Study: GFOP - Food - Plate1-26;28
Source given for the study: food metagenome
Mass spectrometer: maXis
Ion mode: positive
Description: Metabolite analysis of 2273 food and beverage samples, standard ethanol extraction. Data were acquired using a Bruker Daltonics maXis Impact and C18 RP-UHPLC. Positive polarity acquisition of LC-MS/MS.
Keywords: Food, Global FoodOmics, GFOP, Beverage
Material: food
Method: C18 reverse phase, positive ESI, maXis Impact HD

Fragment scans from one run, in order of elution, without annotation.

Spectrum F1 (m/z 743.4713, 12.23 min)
(148.999 100) (167.010 8) (465.244 14) (466.245 4) (595.480 24) (596.481 12) (597.490 4) (599.511 10) (617.461 80) (618.466 32) (619.469 6) (621.495 11) (622.496 4) (635.474 4) (743.471 92)

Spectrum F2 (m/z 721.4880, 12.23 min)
(121.102 7) (135.116 5) (148.999 61) (167.010 5) (261.223 10) (335.262 9) (465.245 7) (573.494 23) (574.496 9) (595.479 100) (596.483 43) (597.488 12) (599.511 14) (721.486 52)

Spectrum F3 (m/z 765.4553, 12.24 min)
(164.972 3) (170.983 4) (261.233 2) (317.250 2) (323.199 14) (324.194 3) (335.263 4) (431.201 3) (465.245 10) (466.246 4) (467.259 3) (487.227 14) (488.233 4) (489.243 3) (595.479 19) (596.445 3) (596.484 4) (597.492 2) (599.513 3) (621.502 3) (719.485 2) (762.523 3) (763.528 3) (765.454 100)

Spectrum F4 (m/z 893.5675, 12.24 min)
(539.248 100) (540.252 42) (541.257 7) (583.234 4) (615.267 30) (616.269 17) (893.568 42)

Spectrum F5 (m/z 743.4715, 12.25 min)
(148.999 100) (167.010 9) (465.245 17) (595.481 26) (596.483 11) (599.510 8) (617.462 72) (618.465 30) (619.469 8) (621.492 13) (743.471 79)

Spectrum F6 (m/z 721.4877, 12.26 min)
(121.101 6) (135.118 6) (147.118 4) (148.999 59) (167.010 6) (261.225 10) (317.252 5) (335.261 11) (443.258 5) (573.496 26) (574.499 12) (595.480 100) (596.484 44) (597.487 10) (599.514 15) (721.486 59)

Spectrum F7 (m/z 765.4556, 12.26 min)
(164.010 2) (170.979 3) (183.040 2) (195.006 2) (211.010 2) (261.226 2) (323.199 14) (324.206 3) (325.217 3) (335.259 3) (465.239 10) (466.246 2) (467.253 2) (487.225 10) (488.224 3) (489.234 4) (595.480 26) (596.485 8) (597.494 4) (599.510 4) (621.488 3) (719.474 2) (763.484 4) (765.454 100)

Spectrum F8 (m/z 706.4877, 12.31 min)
(577.521 6) (692.663 5) (703.603 5) (706.487 100)

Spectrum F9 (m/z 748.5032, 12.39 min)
(148.999 100) (167.011 7) (467.257 10) (597.485 7) (599.510 26) (600.512 9) (618.460 7) (619.469 22) (620.473 7) (621.491 68) (622.497 25) (623.500 5) (744.472 5) (745.478 31) (746.484 6) (748.505 31)

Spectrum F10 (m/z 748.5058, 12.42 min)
(148.998 100) (150.002 4) (151.003 5) (167.009 8) (467.258 12) (597.485 10) (599.508 28) (600.512 9) (618.464 8) (619.468 21) (620.474 6) (621.492 57) (622.494 24) (623.495 5) (744.471 7) (745.478 30) (746.483 11) (748.504 34)

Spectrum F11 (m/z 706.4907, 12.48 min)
(149.005 4) (186.127 2) (389.249 3) (409.266 2) (467.313 4) (505.330 2) (558.476 2) (577.531 5) (579.447 4) (583.478 3) (663.466 2) (706.491 100)

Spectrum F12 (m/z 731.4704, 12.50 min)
(148.997 100) (583.475 13) (584.475 10) (602.523 8) (605.464 56) (606.463 25) (607.472 6) (727.985 9) (728.452 6) (731.467 61)

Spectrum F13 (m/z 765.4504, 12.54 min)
(121.102 8) (149.000 4) (164.009 4) (170.981 6) (183.044 7) (201.052 4) (261.226 5) (323.160 4) (323.201 23) (324.208 4) (325.211 7) (335.260 9) (465.242 13) (466.243 5) (467.258 8) (487.228 18) (488.224 5) (489.239 10) (490.244 4) (577.521 4) (583.473 6) (595.478 37) (596.476 12) (597.490 34) (598.489 10) (599.496 4) (621.492 4) (637.482 4) (639.466 4) (763.489 8) (765.452 100)

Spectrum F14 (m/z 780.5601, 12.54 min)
(184.075 100) (185.077 7) (335.155 8) (337.165 9) (339.166 5) (573.493 4) (595.478 17) (596.481 6) (597.493 22) (598.494 7) (599.505 4) (780.561 11)

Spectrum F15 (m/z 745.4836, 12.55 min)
(148.998 100) (167.009 8) (465.242 10) (467.258 6) (595.479 6) (597.493 19) (598.497 8) (599.506 7) (617.459 19) (618.462 9) (619.475 49) (620.479 20) (621.489 15) (622.490 4) (743.468 23) (745.484 57)

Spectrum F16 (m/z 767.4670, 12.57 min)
(83.090 2) (101.071 3) (121.105 2) (133.100 2) (170.980 4) (183.044 7) (261.222 2) (263.241 2) (323.199 7) (324.201 2) (325.216 11) (326.215 2) (335.263 7) (337.277 7) (465.240 8) (466.248 4) (467.257 6) (468.264 2) (487.223 11) (489.244 5) (490.237 2) (595.478 9) (596.478 4) (597.492 50) (598.500 14) (599.509 11) (600.514 3) (639.467 3) (765.449 18) (767.466 100)

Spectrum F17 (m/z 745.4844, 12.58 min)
(148.998 100) (167.010 8) (465.240 8) (467.257 8) (597.492 23) (598.495 9) (599.507 7) (617.459 11) (618.462 5) (619.475 62) (620.478 25) (621.488 15) (622.495 5) (743.468 15) (745.484 63)

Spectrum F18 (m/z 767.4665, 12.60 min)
(135.119 2) (170.981 8) (183.044 7) (201.052 4) (261.227 3) (323.200 6) (325.217 7) (329.253 2) (335.263 6) (337.274 4) (338.279 2) (465.242 7) (467.255 7) (487.228 8) (488.227 3) (489.242 11) (595.478 7) (596.483 4) (597.493 49) (598.498 24) (599.505 10) (641.518 2) (765.450 21) (767.467 100)

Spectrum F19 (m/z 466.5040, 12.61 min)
(214.221 2) (214.261 1) (228.236 2) (242.250 4) (242.286 1) (256.262 1) (270.280 2) (270.315 1) (466.505 100)

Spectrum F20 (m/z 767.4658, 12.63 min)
(95.087 4) (170.981 6) (183.041 3) (263.239 3) (323.196 10) (324.198 3) (325.217 7) (326.212 3) (335.262 3) (337.275 8) (465.241 6) (466.247 3) (487.220 5) (488.230 3) (489.243 6) (573.465 3) (595.474 7) (596.484 3) (597.492 60) (598.497 24) (599.512 12) (765.355 3) (765.452 12) (767.465 100)

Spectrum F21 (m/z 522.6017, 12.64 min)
(270.324 1) (506.536 1) (522.602 100)

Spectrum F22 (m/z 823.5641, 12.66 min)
(97.077 4) (100.077 4) (101.072 100) (123.095 6) (124.088 28) (125.085 8) (573.491 18) (574.499 5) (597.498 8) (598.489 6) (821.631 10)

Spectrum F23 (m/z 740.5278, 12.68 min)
(109.102 4) (121.102 4) (148.998 100) (167.008 8) (465.237 11) (467.255 7) (595.477 8) (597.494 61) (598.497 15) (599.506 9) (617.459 19) (618.462 6) (619.475 86) (620.478 5)

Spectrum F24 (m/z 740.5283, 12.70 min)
(121.101 5) (148.998 100) (167.009 4) (263.236 5) (465.241 13) (467.257 9) (595.473 7) (597.492 52) (598.497 16) (599.506 6) (617.456 12) (619.473 74) (637.493 4)

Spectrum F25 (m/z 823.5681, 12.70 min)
(60.049 5) (98.072 5) (101.072 100) (102.076 11) (124.089 50) (125.084 10) (573.495 18) (574.492 5) (597.504 5) (599.498 4) (821.619 5)

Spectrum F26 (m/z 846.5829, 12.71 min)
(122.101 4) (123.092 20) (124.087 100) (125.085 23) (135.115 4) (595.474 5) (596.482 5) (597.492 51) (598.499 30) (599.503 12) (600.513 4) (843.520 15) (844.060 17) (844.527 10) (844.555 10) (845.080 5)

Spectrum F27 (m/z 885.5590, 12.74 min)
(165.116 4) (166.098 3) (609.275 3) (885.561 100)

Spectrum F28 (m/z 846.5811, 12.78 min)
(123.091 14) (124.088 100) (125.082 27) (597.492 66) (598.495 33) (599.505 11) (843.537 10) (844.064 11) (844.511 6) (844.569 10)

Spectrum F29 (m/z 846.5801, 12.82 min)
(123.093 14) (124.088 100) (125.083 23) (261.224 5) (263.235 4) (337.276 5) (597.492 53) (598.496 23) (599.507 13) (843.507 8) (843.558 13) (844.062 10) (844.529 7) (844.572 7)

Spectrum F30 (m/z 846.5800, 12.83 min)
(123.092 12) (124.087 100) (125.082 23) (597.491 51) (598.495 25) (599.503 14) (843.523 13) (844.058 7) (844.505 5) (844.566 6)

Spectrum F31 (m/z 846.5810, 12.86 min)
(123.090 12) (124.087 100) (125.083 32) (597.493 55) (598.495 27) (599.505 9) (843.550 11) (844.067 11) (844.521 7)

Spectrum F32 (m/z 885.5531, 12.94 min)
(547.236 64) (548.239 24) (549.242 4) (575.264 4) (579.264 9) (606.249 28) (607.258 100) (608.262 39) (609.266 11) (857.567 5) (858.572 5) (885.559 79)

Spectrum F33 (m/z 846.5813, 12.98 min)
(123.091 10) (124.087 100) (125.084 37) (261.222 4) (337.274 5) (597.490 34) (598.496 14) (599.508 10) (843.513 12) (844.560 7)
